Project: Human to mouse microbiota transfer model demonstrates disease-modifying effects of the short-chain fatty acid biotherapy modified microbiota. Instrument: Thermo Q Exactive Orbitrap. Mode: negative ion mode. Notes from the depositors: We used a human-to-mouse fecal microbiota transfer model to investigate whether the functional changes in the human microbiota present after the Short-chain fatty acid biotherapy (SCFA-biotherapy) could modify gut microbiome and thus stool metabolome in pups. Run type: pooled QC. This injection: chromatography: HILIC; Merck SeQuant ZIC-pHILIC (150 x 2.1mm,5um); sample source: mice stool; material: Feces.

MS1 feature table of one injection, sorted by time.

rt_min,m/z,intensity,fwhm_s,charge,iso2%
10.42,111.0450,2.8e5,12,-,-
10.42,214.0180,2.7e5,8,-,-
10.43,271.0818,1.7e6,35,-,-
10.43,263.0773,1.1e6,140,-,-
10.43,218.0667,7.9e5,47,-,-
10.43,159.5350,6.7e5,8,-,-
10.43,153.0301,4.3e5,15,-,-
10.43,216.0595,2.7e5,16,-,-
10.45,143.0348,1.4e6,31,-,-
10.45,284.0438,8.4e5,23,-,-
10.45,164.5494,6.7e5,21,-,-
10.45,245.0300,6.5e5,15,-,-
10.45,321.1089,5.1e5,35,-,-
10.45,321.0813,4.5e5,35,-,-
10.45,289.1654,3.8e5,20,-,-
10.45,279.0974,3.7e5,29,-,-
10.45,192.0876,3.7e5,25,-,-
10.45,475.1572,3.7e5,16,-,-
10.45,424.1411,3.5e5,21,-,-
10.45,320.0969,3.4e5,11,-,-
10.45,215.0756,3.1e5,5,-,-
10.45,215.0664,2.9e5,42,-,-
10.45,465.2348,2.7e5,5,-,-
10.46,173.0565,2.2e6,23,-,-
10.46,194.0457,2.0e6,14,-,-
10.46,155.0346,9.1e5,22,-,-
10.46,383.5706,5.7e5,20,-,-
10.46,87.0081,5.5e5,17,-,-
10.46,141.0556,5.2e5,21,-,-
10.46,136.0401,3.2e5,5,-,-
10.46,303.1449,3.1e5,9,-,-
10.46,128.0402,2.8e5,21,-,-
10.46,250.0724,2.7e5,5,-,-
10.48,277.0385,7.7e5,15,-,-
10.48,334.1137,5.9e5,26,-,-
10.48,171.0659,4.2e5,26,-,-
10.48,397.1912,3.2e5,15,-,-
10.49,283.0940,2.1e6,19,-,-
10.49,320.0774,1.3e6,16,-,-
10.49,127.0399,1.1e6,42,-,-
10.49,327.0930,4.4e5,12,-,-
10.49,328.1514,3.7e5,8,-,-
10.49,253.1027,3.4e5,13,-,-
10.49,373.1714,3.1e5,6,-,-
10.51,383.0692,9.6e5,19,-,-
10.51,134.0489,8.3e5,25,-,-
10.51,152.0357,6.8e5,13,-,-
10.51,480.1699,5.6e5,32,-,-
10.51,287.1028,5.5e5,18,-,-
10.51,263.0227,4.2e5,19,-,-
10.51,130.0918,4.0e5,7,-,-
10.51,351.1555,3.7e5,8,-,-
10.51,185.0643,3.7e5,12,-,-
10.51,245.0775,3.6e5,19,-,-
10.51,274.0468,3.4e5,14,-,-
10.51,346.1141,3.0e5,13,-,-
10.52,396.1882,1.6e6,17,-,-
10.52,205.0351,1.5e6,31,-,-
10.52,428.0863,1.1e6,21,-,-
10.52,180.0443,8.3e5,16,-,-
10.52,87.0086,7.2e5,11,-,-
10.52,427.1314,5.0e5,25,-,-
10.52,399.1501,4.6e5,21,-,-
10.52,464.1337,3.9e5,12,-,-
10.52,231.0870,3.1e5,13,-,-
10.52,151.0261,3.1e5,14,-,-
10.54,455.1774,9.9e5,15,-,-
10.54,255.0983,6.7e5,33,-,-
10.54,329.1349,4.4e5,64,-,-
10.54,333.0282,4.1e5,13,-,-
10.54,268.5604,4.1e5,19,-,-
10.54,490.1551,3.8e5,24,-,-
10.54,307.0492,3.8e5,12,-,-
10.54,205.0797,3.1e5,26,-,-
10.55,184.0612,2.6e6,23,-,-
10.55,361.1135,2.0e6,21,-,-
10.55,278.1239,1.7e6,17,-,-
10.55,331.0126,1.1e6,17,-,-
10.55,173.0454,9.2e5,17,-,-
10.55,368.1458,7.7e5,10,-,-
10.55,191.0123,7.4e5,13,-,-
10.55,364.1250,7.0e5,15,-,-
10.55,478.1123,4.3e5,16,-,-
10.55,158.0821,4.0e5,25,-,-
10.55,284.0976,3.6e5,13,-,-
10.55,134.0537,3.5e5,25,-,-
10.55,376.1606,3.4e5,14,-,-
10.55,303.1197,3.3e5,17,-,-
10.55,99.0449,2.9e5,9,-,-
10.55,361.0946,2.7e5,13,-,-
10.55,150.5805,2.7e5,7,-,-
10.57,526.1771,1.5e6,15,1,-
10.57,227.0391,7.6e5,14,-,-
10.57,201.0513,7.3e5,21,-,-
10.57,260.1135,6.9e5,58,-,-
10.57,186.0407,5.2e5,22,-,-
10.57,248.1223,5.1e5,8,-,-
10.57,284.1254,3.7e5,35,-,-
10.57,376.1222,2.9e5,6,-,-
10.58,204.0511,2.2e6,17,-,-
10.58,407.1299,1.1e6,12,-,-
10.58,181.5718,8.2e5,15,-,-
10.58,342.1305,6.7e5,29,-,-
10.58,199.0974,5.2e5,46,-,-
10.58,444.1858,4.9e5,28,-,-
10.58,328.1027,4.0e5,47,-,-
10.58,223.0818,2.7e5,6,-,-
10.60,162.0769,1.2e6,20,-,-
10.60,387.1402,8.8e5,13,-,-
10.60,399.0816,7.4e5,5,-,-
10.60,345.0797,7.1e5,15,-,-
10.60,407.1558,6.1e5,15,-,-
10.60,191.0199,5.5e5,21,-,-
10.60,286.0542,5.4e5,28,-,-
10.60,273.1098,5.2e5,18,-,-
10.60,241.0824,5.0e5,8,-,-
10.60,136.0401,3.8e5,5,-,-
10.60,456.1782,3.4e5,9,-,-
10.60,211.0176,2.9e5,7,-,-
10.60,430.2288,2.8e5,8,-,-
10.61,202.0523,1.9e6,30,-,-
10.61,366.1395,1.6e6,14,-,-
10.61,120.0502,1.3e6,46,-,-
10.61,114.0194,8.3e5,17,-,-
10.61,180.0525,7.2e5,15,-,-
10.61,241.1203,3.9e5,23,-,-
10.61,122.0245,3.8e5,13,-,-
10.61,208.0287,3.5e5,7,-,-
10.61,153.9979,3.1e5,12,-,-
10.63,94.9805,2.2e6,294,-,-
10.63,370.0595,1.2e6,16,-,-
10.63,121.0405,4.4e5,18,-,-
10.63,108.0503,3.5e5,26,-,-
10.63,122.9675,3.4e5,13,-,-
10.63,381.1660,3.3e5,12,-,-
10.63,339.1550,3.0e5,16,-,-
10.64,243.1235,2.0e6,14,1,-
10.64,237.0983,1.1e6,51,-,-
10.64,596.1326,5.6e5,15,-,-
10.64,777.2630,4.5e5,13,-,-
10.64,300.1381,3.8e5,5,-,-
10.64,339.1317,3.3e5,7,-,-
10.64,129.0556,3.3e5,16,-,-
10.66,149.0453,1.8e6,22,-,-
10.66,238.0720,1.7e6,15,-,-
10.66,181.0868,1.6e6,16,-,-
10.66,537.1236,1.5e6,41,1,-
10.66,268.0586,9.8e5,29,-,-
10.66,297.0358,6.4e5,17,-,-
10.66,197.1180,6.1e5,15,-,-
10.66,351.1554,5.1e5,10,-,-
10.66,103.0399,4.7e5,28,-,-
10.66,441.1487,3.8e5,7,-,-
10.67,237.0615,1.3e6,20,-,-
10.67,339.0716,1.1e6,17,-,-
10.67,173.0929,1.1e6,18,-,-
10.67,185.0566,9.3e5,35,-,-
10.67,121.0581,8.4e5,13,-,-
10.67,162.0488,5.7e5,13,-,-
10.67,342.1491,5.0e5,12,-,-
10.67,184.0726,4.2e5,6,-,-
10.67,259.1175,3.8e5,6,-,-
10.67,303.1445,3.7e5,8,-,-
10.69,167.0017,2.4e6,14,-,-
10.69,187.0722,1.3e6,32,-,-
10.69,243.0174,1.1e6,56,-,-
10.69,418.0806,6.3e5,9,-,-
10.69,150.5808,4.3e5,8,-,-
10.69,277.2167,4.3e5,5,-,-
10.69,171.0298,4.2e5,12,-,-
10.69,328.1512,3.9e5,11,-,-
10.70,595.1293,1.3e6,30,-,-
10.70,530.1505,1.1e6,10,-,-
10.70,365.1345,9.6e5,16,-,-
10.70,221.0121,8.2e5,15,-,-
10.70,184.0976,6.1e5,14,-,-
10.70,325.1145,5.7e5,28,-,-
10.70,282.2518,5.0e5,13,-,-
10.70,157.0616,5.0e5,37,-,-
10.70,150.0557,4.7e5,21,-,-
10.70,184.0328,4.0e5,14,-,-
10.72,368.0978,6.6e5,25,-,-
10.72,579.1455,6.4e5,15,-,-
10.72,165.0658,5.9e5,28,-,-
10.72,268.0202,4.7e5,6,-,-
10.72,283.0673,4.6e5,14,-,-
10.72,259.0940,4.1e5,28,-,-
10.72,219.1755,4.0e5,6,-,-
10.72,126.0193,3.3e5,6,-,-
10.73,180.9810,2.9e6,15,-,-
10.73,303.0715,1.4e6,21,-,-
10.73,284.0771,5.3e5,8,-,-
10.73,330.1668,5.1e5,78,-,-
10.73,164.0021,4.6e5,7,-,-
10.75,341.1467,2.6e6,39,-,-
10.75,150.0791,2.4e6,11,-,-
10.75,432.0593,1.6e6,14,-,-
10.75,297.0612,1.5e6,17,-,-
10.75,389.1554,1.1e6,34,-,-
10.75,306.1193,9.6e5,24,-,-
10.75,224.0925,7.9e5,22,-,-
10.75,197.0561,6.2e5,11,-,-
10.75,259.0454,5.1e5,15,-,-
10.76,111.0197,1.3e6,15,-,-
10.76,288.1087,1.2e6,43,-,-
10.76,194.0569,1.1e6,15,-,-
10.76,293.1138,8.6e5,26,-,-
10.76,145.0503,8.1e5,16,-,-
10.76,142.5427,7.5e5,17,-,-
10.76,338.1093,7.5e5,13,-,-
10.76,239.0227,7.5e5,12,-,-
10.76,123.0449,5.7e5,11,-,-
10.76,258.0613,5.7e5,20,-,-
10.76,136.0400,5.0e5,7,-,-
10.76,214.0820,4.9e5,15,-,-
10.76,215.1030,4.7e5,13,-,-
10.76,286.1066,4.6e5,12,-,-
10.78,215.0824,1.6e6,18,-,-
10.78,362.0623,1.2e6,11,-,-
10.78,327.1195,1.1e6,13,-,-
10.78,304.1032,9.5e5,46,-,-
10.78,463.0870,7.6e5,10,-,-
10.78,341.0870,5.5e5,30,-,-
10.78,118.0294,5.4e5,16,-,-
10.78,169.0175,5.4e5,9,-,-
10.78,141.0304,4.0e5,14,-,-
10.78,262.0031,3.8e5,6,-,-
10.78,356.0975,3.3e5,13,-,-
10.80,438.1034,1.8e6,14,-,-
10.80,435.0796,1.7e6,14,-,-
10.80,114.0558,1.1e6,24,-,-
10.80,467.1379,8.1e5,16,-,-
10.80,428.1188,7.9e5,15,-,-
10.80,308.0801,7.5e5,35,-,-
10.80,180.0662,7.1e5,16,-,-
10.80,144.0452,6.4e5,10,-,-
10.80,289.1408,6.0e5,25,-,-
10.80,123.0557,5.9e5,25,-,-
10.80,316.1513,5.7e5,61,-,-
10.80,121.0293,5.0e5,18,-,-
10.80,94.0295,5.0e5,13,-,-
10.80,92.0655,4.1e5,16,-,-
10.80,108.0452,3.8e5,39,-,-
10.80,124.0162,3.5e5,11,-,-
10.80,119.0499,2.8e5,7,-,-
10.81,274.0928,2.5e6,45,-,-
10.81,188.0350,2.2e6,14,-,-
10.81,147.0318,1.8e6,13,-,-
10.81,187.0610,1.6e6,35,-,-
10.81,322.0932,8.5e5,11,-,-
10.81,246.0519,7.8e5,15,-,-
10.81,508.2169,7.0e5,10,-,-
10.81,192.9977,6.6e5,15,-,-
10.81,132.0450,6.5e5,8,-,-
10.81,96.9595,5.8e5,15,-,-
10.81,322.1146,5.1e5,31,-,-
10.81,87.0449,4.6e5,35,-,-
10.81,130.0507,4.4e5,38,-,-
10.81,223.0605,4.0e5,18,-,-
10.81,353.0988,3.9e5,6,-,-
10.81,112.0401,3.4e5,14,-,-
10.81,138.0195,3.1e5,6,-,-
10.83,244.0191,9.8e5,15,-,-
10.83,227.0462,8.5e5,9,-,-
10.83,227.0665,5.7e5,9,-,-
10.83,457.1242,4.9e5,10,-,-
10.83,384.0930,4.8e5,14,-,-
10.84,152.5329,2.9e6,14,-,-
10.84,282.0288,2.4e6,16,-,-
10.84,318.0827,8.6e5,15,-,-
10.84,342.1310,5.4e5,12,-,-
10.84,473.1424,5.1e5,9,-,-
10.84,232.0723,4.7e5,9,-,-
10.86,166.0544,1.7e6,260,-,-
10.86,434.0751,1.6e6,12,-,-
10.86,289.0554,1.4e6,15,-,-
10.86,433.0880,1.1e6,15,-,-
10.86,209.0535,8.4e5,12,-,-
10.86,128.0714,7.3e5,15,-,-
10.86,225.0768,7.1e5,16,-,-
10.86,229.0822,5.8e5,25,-,-
10.86,250.0386,5.7e5,14,-,-
10.87,169.0504,1.3e6,15,-,-
10.87,123.9019,1.1e6,201,-,-
10.87,535.1531,1.1e6,11,-,-
10.87,93.0450,8.8e5,30,-,-
10.87,496.1076,8.2e5,13,-,-
10.87,134.0607,6.2e5,16,-,-
10.87,270.0449,6.1e5,19,-,-
10.87,223.0825,5.8e5,26,-,-
10.87,247.0442,4.7e5,6,-,-
10.87,253.1192,4.2e5,15,-,-
10.87,291.0917,3.5e5,6,-,-
10.89,272.1252,1.7e6,19,-,-
10.89,351.0554,1.3e6,14,-,-
10.89,398.0543,1.1e6,12,-,-
10.89,339.0923,1.0e6,25,-,-
10.89,276.0975,7.8e5,11,-,-
10.89,436.1240,3.5e5,8,-,-
10.90,229.0285,2.1e6,15,-,-
10.90,264.0735,1.2e6,16,-,-
10.90,192.0051,1.0e6,15,-,-
10.90,196.0285,5.0e5,7,-,-
10.90,534.1718,4.2e5,6,-,-
10.90,193.0174,2.9e5,8,-,-
10.92,267.0960,1.3e6,30,-,-
10.92,227.0409,1.2e6,21,-,-
10.92,203.0666,7.3e5,19,-,-
10.92,271.0819,6.4e5,8,-,-
10.92,292.1400,6.1e5,15,-,-
10.92,333.1292,5.2e5,34,-,-
10.92,329.1022,3.6e5,8,-,-
10.93,563.1394,1.0e6,25,-,-
10.93,397.1608,1.0e6,27,1,-
10.93,153.0289,9.0e5,16,-,-
10.93,248.0773,8.5e5,28,-,-
10.93,218.1113,8.3e5,10,-,-
10.93,252.0874,6.5e5,42,-,-
10.93,252.0990,3.4e5,12,-,-
10.95,131.0347,1.2e6,26,-,-
10.95,365.0986,1.1e6,15,-,-
10.95,220.0722,5.8e5,15,-,-
10.95,150.0419,4.8e5,13,-,-
10.95,242.0666,4.3e5,8,-,-
10.95,232.0544,3.8e5,14,-,-
10.95,565.1175,3.5e5,21,-,-
10.96,306.1300,4.1e5,5,-,-
10.98,261.0613,8.7e5,19,-,-
10.98,351.1556,5.6e5,29,-,-
10.98,283.0936,5.1e5,17,-,-
10.98,250.0721,3.3e5,25,-,-
10.98,329.1348,3.0e5,6,-,-
10.99,299.1363,2.4e6,15,1,15
10.99,175.0245,1.2e6,14,-,-
10.99,125.8997,7.3e5,263,-,-
10.99,254.1031,7.2e5,29,-,-
10.99,273.0869,4.5e5,13,-,-
10.99,213.0413,3.8e5,29,-,-
10.99,241.1202,3.1e5,7,-,-
10.99,411.1371,2.8e5,20,-,-
10.99,259.1181,2.7e5,82,-,-
11.01,146.0457,1.9e6,24,-,-
11.01,242.1119,1.5e6,14,-,-
11.01,256.0938,1.2e6,35,-,-
11.01,255.1090,4.1e5,9,-,-
11.01,256.2361,3.4e5,26,-,-
11.02,307.1037,8.2e5,69,-,-
11.02,309.1452,4.0e5,14,-,-
11.02,314.0874,3.8e5,43,-,-
11.02,241.0714,3.3e5,84,-,-
11.02,114.9361,2.7e5,56,-,-
11.04,323.0771,8.2e5,16,-,-
11.04,206.0135,6.6e5,4,-,-
11.04,115.0035,5.3e5,32,-,-
11.04,226.9860,4.6e5,4,-,-
11.04,117.0192,4.3e5,27,-,-
11.04,227.0667,3.7e5,13,-,-
11.04,138.0195,3.1e5,20,-,-
11.04,322.0927,3.0e5,10,-,-
11.05,185.0453,2.3e6,17,1,-
11.05,137.1043,2.2e6,16,-,-
11.05,279.0974,9.5e5,15,-,-
11.05,182.0569,8.9e5,27,-,-
11.05,259.0934,5.8e5,14,-,-
11.05,347.1139,5.8e5,31,-,-
11.05,328.1027,3.2e5,33,-,-
11.07,137.0243,3.7e5,17,-,-
11.07,163.0396,3.7e5,29,-,-
11.07,251.0228,3.1e5,15,-,-
11.07,327.1559,2.8e5,22,-,-
11.08,176.0563,1.4e6,64,-,-
11.08,211.0722,6.2e5,21,-,-
11.08,360.1423,6.1e5,20,-,-
11.08,182.0127,4.8e5,11,-,-
11.08,191.0196,3.4e5,15,-,-
11.08,197.0820,3.3e5,24,-,-
11.08,342.1175,2.8e5,28,-,-
11.08,339.1312,2.7e5,9,-,-
11.10,174.0770,2.4e6,16,-,-
11.10,276.0735,1.5e6,15,-,-
11.10,154.0510,1.0e6,26,-,-
11.10,144.0300,5.0e5,15,-,-
11.10,515.1544,4.9e5,14,-,-
11.10,181.0600,3.3e5,25,-,-
11.11,332.0775,7.8e5,18,-,-
11.11,241.0827,5.2e5,23,-,-
11.11,234.0521,4.2e5,14,-,-
11.11,336.1088,3.6e5,17,-,-
11.11,470.1872,3.3e5,58,-,-
11.11,140.0494,3.3e5,11,-,-
11.11,126.0559,2.9e5,14,-,-
11.13,431.1182,4.7e5,39,-,-
11.13,171.0774,3.6e5,15,-,-
11.13,275.1131,3.4e5,23,-,-
11.13,352.0492,3.0e5,21,-,-
11.13,215.0752,2.9e5,10,-,-
11.13,358.1135,2.8e5,24,-,-
11.14,309.1066,1.2e6,18,-,-
11.14,277.1289,6.5e5,33,-,-
11.14,158.0406,2.8e5,8,-,-
